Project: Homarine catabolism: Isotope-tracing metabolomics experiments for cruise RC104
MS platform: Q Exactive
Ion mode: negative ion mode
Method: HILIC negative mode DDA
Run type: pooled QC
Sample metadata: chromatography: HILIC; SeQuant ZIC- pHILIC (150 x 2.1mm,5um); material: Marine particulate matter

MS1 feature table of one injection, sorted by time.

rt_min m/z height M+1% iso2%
20.69 275.8908 1.2e4 - -
20.71 210.0777 1.7e4 - -
20.71 183.0667 1.7e4 - -
20.71 107.0600 1.4e4 - -
20.71 168.0403 1.3e4 - -
20.71 172.0506 1.3e4 - -
20.73 232.0829 1.3e4 - -
20.75 135.0299 3.4e4 - -
20.75 262.9011 1.8e4 - -
20.75 85.0030 1.4e4 - -
20.75 131.9966 1.4e4 - -
20.75 137.0708 1.4e4 - -
20.75 93.0444 1.4e4 - -
20.75 80.0240 1.2e4 - -
20.77 162.0774 1.9e4 - -
20.77 121.0588 1.9e4 - -
20.77 147.0551 1.7e4 - -
20.77 137.0537 1.7e4 - -
20.77 162.0298 1.6e4 - -
20.77 148.0617 1.6e4 - -
20.77 168.0767 1.4e4 - -
20.77 255.9223 1.4e4 - -
20.77 167.0564 1.3e4 - -
20.77 242.9215 1.2e4 - -
20.79 250.9218 2.0e4 - -
20.79 164.0648 1.4e4 - -
20.82 356.8935 1.8e4 - -
20.82 92.9741 1.7e4 - -
20.82 153.0294 1.6e4 - -
20.82 105.9346 1.4e4 - -
20.82 61.0255 1.2e4 - -
20.84 212.0937 7.8e4 - -
20.84 94.9629 5.4e4 - -
20.84 275.4090 1.6e4 - -
20.86 212.1230 1.8e4 - -
20.86 232.9641 1.6e4 - -
20.86 182.0561 1.4e4 - -
20.86 134.9852 1.3e4 - -
20.86 61.0205 1.3e4 - -
20.88 150.9583 5.2e4 - -
20.88 263.9113 1.8e4 - -
20.88 187.9298 1.4e4 - -
20.88 229.9150 1.4e4 - -
20.90 61.1149 9.8e4 - -
20.90 212.8739 5.2e4 - -
20.90 211.2787 4.8e4 - -
20.90 261.9127 2.4e4 - -
20.90 199.0729 1.5e4 - -
20.90 211.0663 1.2e4 - -
20.93 288.9576 1.8e4 - -
20.95 136.9388 1.3e4 - -
20.95 112.0503 1.2e4 - -
20.96 61.0017 1.7e4 - -
20.96 180.0768 1.5e4 - -
20.96 296.8973 1.4e4 - -
20.96 123.0299 1.4e4 - -
20.96 97.0029 1.3e4 - -
20.96 119.0350 1.3e4 - -
20.99 117.0193 4.2e4 - -
20.99 262.4132 1.9e4 - -
20.99 176.0820 1.7e4 - -
20.99 165.0406 1.7e4 - -
20.99 271.9001 1.6e4 - -
20.99 210.0776 1.6e4 - -
20.99 284.2673 1.3e4 - -
20.99 123.7069 1.3e4 - -
20.99 139.0613 1.3e4 - -
20.99 108.0320 1.3e4 - -
20.99 92.9999 1.2e4 - -
20.99 114.0547 1.2e4 - -
21.01 141.0002 7.6e4 - -
21.01 248.9648 2.2e4 - -
21.01 199.9375 1.6e4 - -
21.03 121.0281 2.5e4 - -
21.03 264.9426 2.5e4 - -
21.03 262.9013 2.0e4 - -
21.03 254.9124 1.9e4 - -
21.03 136.9782 1.6e4 - -
21.03 242.4231 1.4e4 - -
21.03 92.9585 1.2e4 - -
21.06 253.9022 1.6e4 - -
21.06 242.9215 1.3e4 - -
21.06 290.9220 1.3e4 - -
21.06 228.9330 1.3e4 - -
21.07 227.0572 1.6e4 - -
21.07 200.0568 1.4e4 - -
21.07 322.9179 1.2e4 - -
21.07 237.1237 1.2e4 - -
21.10 61.0255 1.8e4 - -
21.12 114.9850 1.6e4 - -
21.14 173.9766 2.8e4 - -
21.14 274.9444 1.6e4 - -
21.16 338.8956 1.5e4 - -
21.16 316.8932 1.4e4 - -
21.18 61.0027 1.9e4 - -
21.18 99.0550 1.9e4 - -
21.21 211.9116 3.5e4 - -
21.21 135.9814 3.5e4 - -
21.21 230.9667 2.8e4 - -
21.21 280.9050 2.2e4 - -
21.21 264.4119 1.5e4 - -
21.21 102.0183 1.4e4 - -
21.23 272.9239 4.5e4 - -
21.23 121.0281 3.7e4 - -
21.23 263.9112 1.8e4 - -
21.23 92.9742 1.6e4 - -
21.23 61.0088 1.3e4 - -
21.23 122.9662 1.3e4 - -
21.25 212.0178 3.4e4 - -
21.25 257.9470 1.8e4 - -
21.27 61.9980 3.4e4 - -
21.27 220.9158 2.3e4 - -
21.27 232.9236 2.2e4 - -
21.27 273.9247 1.7e4 - -
21.27 168.9601 1.6e4 - -
21.29 264.9103 2.6e4 - -
21.29 187.9298 2.1e4 - -
21.29 138.0184 1.9e4 - -
21.29 103.0288 1.5e4 - -
21.29 262.4133 1.5e4 - -
21.31 61.0166 7.8e4 - -
21.31 96.0189 1.4e4 - -
21.33 139.0613 1.4e4 - -
21.33 107.0601 1.4e4 - -
21.35 242.4230 1.8e4 - -
21.35 157.0106 1.8e4 - -
21.35 93.0274 1.5e4 - -
21.35 340.9159 1.4e4 - -
21.35 293.1755 1.4e4 - -
21.35 194.9692 1.3e4 - -
21.35 227.0571 1.3e4 - -
21.38 245.9133 1.9e4 - -
21.38 356.8937 1.5e4 - -
21.38 274.9215 1.5e4 - -
21.40 207.0881 1.6e4 - -
21.40 127.0137 1.2e4 - -
21.42 157.0100 1.5e4 - -
21.42 218.0677 1.3e4 - -
21.44 271.9002 1.8e4 - -
21.44 109.0030 1.5e4 - -
21.44 102.0183 1.4e4 - -
21.44 134.9848 1.2e4 - -
21.46 172.0618 6.5e4 - -
21.46 167.0564 2.1e4 - -
21.46 243.0995 2.1e4 - -
21.46 265.9094 2.0e4 - -
21.46 199.0618 2.0e4 - -
21.46 92.9741 1.8e4 - -
21.46 117.0908 1.8e4 - -
21.46 199.0729 1.8e4 - -
21.46 139.0136 1.7e4 - -
21.46 181.0720 1.7e4 - -
21.46 212.0257 1.5e4 - -
21.46 230.0678 1.4e4 - -
21.46 112.9980 1.4e4 - -
21.46 148.0617 1.4e4 - -
21.46 153.0658 1.3e4 - -
21.48 121.0282 3.6e4 - -
21.48 212.1323 3.0e4 - -
21.48 156.9073 2.6e4 - -
21.48 157.0105 1.5e4 - -
21.48 250.9217 1.4e4 - -
21.51 211.2787 4.5e4 - -
21.51 215.9929 1.9e4 - -
21.51 85.0030 1.8e4 - -
21.51 211.0730 1.7e4 - -
21.51 264.4118 1.7e4 - -
21.51 106.0478 1.6e4 - -
21.51 82.0478 1.5e4 - -
21.51 121.0587 1.3e4 - -
21.51 212.9273 1.2e4 - -
21.51 178.0724 1.2e4 - -
21.52 94.0033 4.1e4 - -
21.52 226.0727 1.9e4 - -
21.52 80.0240 1.3e4 - -
21.62 129.0544 2.3e4 - -
21.62 136.9782 1.7e4 - -
21.64 274.9215 1.7e4 - -
21.64 157.0104 1.7e4 - -
21.64 136.0140 1.5e4 - -
21.64 151.0695 1.2e4 - -
21.66 263.9114 2.1e4 - -
21.68 193.9723 2.3e4 - -
21.68 137.0708 1.8e4 - -
21.68 124.0392 1.8e4 - -
21.68 242.9214 1.7e4 - -
21.68 314.8807 1.7e4 - -
21.68 92.0128 1.6e4 - -
21.68 253.9021 1.6e4 - -
21.68 316.9010 1.4e4 - -
21.71 194.9692 1.4e4 - -
21.71 98.9477 1.3e4 - -
21.73 61.9980 2.3e4 - -
21.73 102.9873 1.5e4 - -
21.73 228.9331 1.2e4 - -
21.74 219.0890 3.3e4 - -
21.74 262.9012 2.8e4 - -
21.77 167.0565 1.6e4 - -
21.77 123.0663 1.3e4 - -
21.77 288.9575 1.3e4 - -
21.79 152.0818 1.3e4 - -
21.79 258.9105 1.2e4 - -
21.81 61.0166 9.5e4 - -
21.81 121.0281 3.2e4 - -
21.81 121.0030 1.6e4 - -
21.81 123.9007 1.5e4 - -
21.83 139.0138 1.5e4 - -
21.83 83.9927 1.4e4 - -
21.83 241.0838 1.4e4 - -
21.83 200.9529 1.3e4 - -
21.83 123.6596 1.2e4 - -
21.88 61.1149 9.7e4 - -
21.88 211.9115 4.0e4 - -
21.88 261.9129 2.7e4 - -
21.88 76.9966 1.3e4 - -
21.90 296.8973 1.9e4 - -
21.90 84.0441 1.8e4 - -
21.90 318.8858 1.5e4 - -
21.90 107.0601 1.3e4 - -
21.92 61.0026 1.9e4 - -
21.94 61.0183 6.5e4 - -
21.94 248.9648 1.9e4 - -
21.94 143.0352 1.9e4 - -
21.94 157.0102 1.7e4 - -
21.94 92.9660 1.4e4 - -
21.94 274.9443 1.4e4 - -
21.96 121.0281 4.0e4 - -
21.96 253.9020 1.7e4 - -
21.96 114.9849 1.4e4 - -
21.96 211.7864 1.4e4 - -
21.98 212.2364 3.5e4 - -
21.98 194.0562 1.4e4 - -
21.98 98.9477 1.4e4 - -
21.98 93.0000 1.3e4 - -
22.00 214.9329 3.0e4 - -
22.00 298.9030 1.5e4 - -
22.00 199.1694 1.2e4 - -
22.05 178.0723 1.5e4 - -
22.05 124.0584 1.5e4 - -
22.05 124.0391 1.4e4 - -
22.05 230.9540 1.3e4 - -
22.05 143.0702 1.2e4 - -
22.07 211.2788 4.1e4 - -
22.07 254.9123 1.7e4 - -
22.07 242.4231 1.3e4 - -
22.07 82.0478 1.2e4 - -
22.09 61.1149 9.7e4 - -
22.09 61.9980 2.5e4 - -
22.09 271.9003 2.1e4 - -
22.09 155.0352 1.5e4 - -
22.09 157.0105 1.4e4 - -
22.11 215.0930 2.2e4 - -
22.11 207.0881 2.0e4 - -
22.11 96.0189 1.9e4 - -
22.11 237.0886 1.2e4 - -
22.13 256.9462 5.0e4 30 -
22.13 168.0403 2.5e4 - -
22.13 156.0556 2.4e4 - -
22.13 229.0838 1.7e4 - -
22.13 123.0663 1.7e4 - -
22.13 151.0695 1.6e4 - -
22.13 76.9967 1.4e4 - -
22.13 190.0612 1.4e4 - -
22.13 163.0503 1.3e4 - -
22.13 112.9978 1.3e4 - -
22.15 98.0346 5.1e4 - -
22.15 108.0383 3.2e4 - -
22.15 135.0187 3.1e4 - -
22.15 181.0721 2.0e4 - -
22.15 245.9133 1.6e4 - -
22.15 221.0672 1.6e4 - -
22.15 168.9601 1.6e4 - -
22.15 146.0463 1.5e4 - -
22.15 131.0432 1.5e4 - -
22.15 212.1232 1.5e4 - -
22.15 170.0462 1.4e4 - -
22.15 176.0649 1.3e4 - -
22.15 172.0700 1.3e4 - -
22.15 242.1042 1.3e4 - -
22.15 122.0427 1.3e4 - -
22.18 164.0648 1.9e4 - -
22.18 250.9219 1.5e4 - -
22.20 166.9512 2.2e4 - -
22.20 156.9384 1.7e4 - -
22.20 262.9118 1.4e4 - -
22.20 142.0610 1.3e4 - -
22.22 196.0620 1.9e4 - -
22.22 227.0572 1.8e4 - -
22.22 232.9237 1.8e4 - -
22.22 189.0409 1.4e4 - -
22.24 61.1149 9.3e4 - -
22.24 262.9013 1.8e4 - -
22.29 253.9021 2.7e4 - -
22.30 121.0282 4.6e4 - -
22.30 71.0125 1.8e4 - -
22.30 280.9051 1.7e4 - -
22.30 98.9477 1.2e4 - -
22.33 148.0617 1.9e4 - -
22.33 241.0838 1.9e4 - -
22.33 83.0318 1.7e4 - -
22.33 114.0547 1.4e4 - -
22.33 181.0721 1.2e4 - -
22.35 220.9158 1.9e4 - -
22.35 155.0352 1.3e4 - -
22.37 263.9111 1.8e4 - -
22.37 264.9104 1.4e4 - -
22.37 235.1209 1.3e4 - -
22.40 61.1149 8.6e4 - -
22.40 146.0461 1.4e4 - -
22.42 214.9330 2.9e4 - -
22.42 274.9089 1.9e4 - -
22.42 256.8900 1.4e4 - -
22.44 228.9332 1.4e4 - -
22.46 134.9855 1.6e4 - -
22.46 137.0708 1.3e4 - -
22.48 288.9576 2.0e4 - -
22.50 99.0550 2.7e4 - -
22.50 304.8860 1.5e4 - -
22.52 61.9980 2.0e4 - -
22.52 114.9850 1.8e4 - -
22.52 199.9374 1.6e4 - -
22.52 96.0190 1.4e4 - -
22.55 61.0174 3.1e4 - -
22.55 220.0834 1.5e4 - -
22.57 141.9651 2.7e4 - -
22.57 203.9282 2.3e4 - -
22.57 212.1233 2.3e4 - -
22.57 155.0352 2.0e4 - -
22.57 274.9443 1.4e4 - -
22.59 212.1307 6.5e4 - -
22.59 283.6357 5.4e4 - -
22.59 148.1120 5.3e4 - -
22.59 121.0279 3.8e4 - -
22.59 212.0185 3.2e4 - -
22.59 283.6309 3.1e4 - -
22.59 112.9979 2.7e4 - -
22.59 215.0673 2.1e4 - -
22.59 126.0660 2.1e4 - -
22.59 171.1380 1.9e4 - -
22.59 92.0128 1.7e4 - -
22.59 264.4117 1.7e4 - -
22.61 61.0255 2.7e4 - -
22.61 146.0236 2.1e4 - -
22.61 106.0477 1.8e4 - -
22.61 158.0156 1.7e4 - -
22.61 149.0821 1.3e4 - -
22.63 94.9124 3.8e4 - -
22.63 61.0092 2.0e4 - -
22.63 148.0617 1.7e4 - -
22.63 230.0680 1.7e4 - -
22.63 152.0819 1.2e4 - -
22.65 212.8741 6.4e4 - -
22.65 164.0567 2.2e4 - -
22.65 212.0257 2.1e4 - -
22.65 209.0672 1.8e4 - -
22.65 123.6819 1.7e4 - -
22.65 160.0698 1.5e4 - -
22.65 220.9439 1.4e4 - -
22.67 76.9967 1.9e4 - -
22.67 227.0573 1.9e4 - -
22.67 119.0431 1.4e4 - -
22.69 150.9583 5.4e4 - -
22.69 61.0364 3.5e4 - -
22.69 116.9582 2.4e4 - -
22.69 211.0618 2.1e4 - -
22.69 248.9649 1.8e4 - -
22.69 204.0518 1.7e4 - -
22.72 94.9124 6.1e4 - -
22.72 142.9620 2.7e4 - -
22.72 146.0963 2.6e4 - -
22.72 186.0663 2.4e4 - -
22.72 196.0620 1.6e4 - -
22.74 116.0339 3.2e4 - -
22.74 230.1041 3.1e4 - -
22.74 199.1695 1.4e4 - -
22.74 132.0292 1.2e4 - -
22.76 140.0341 1.4e4 - -
22.76 100.9979 1.4e4 - -
22.78 212.0168 5.0e4 - -
22.78 118.0077 3.6e4 - -
22.78 245.9133 2.9e4 - -
22.78 261.9128 2.0e4 - -
22.78 92.9660 2.0e4 - -
22.80 61.0257 2.2e4 - -
22.83 270.0654 3.4e4 - -
22.83 80.0104 2.7e4 - -
22.83 199.0729 1.5e4 - -
22.84 211.2789 6.5e4 - -
22.84 61.0360 5.5e4 - -
22.84 168.9601 2.5e4 - -
22.84 123.0663 2.1e4 - -
22.84 258.9438 2.0e4 - -
22.84 229.0726 1.6e4 - -
22.84 123.7059 1.4e4 - -
22.86 200.0933 2.8e4 - -
22.86 215.9929 1.8e4 - -
22.86 149.0709 1.8e4 - -
22.86 106.0155 1.7e4 - -
22.88 112.0584 2.2e4 - -
22.88 116.9582 1.7e4 - -
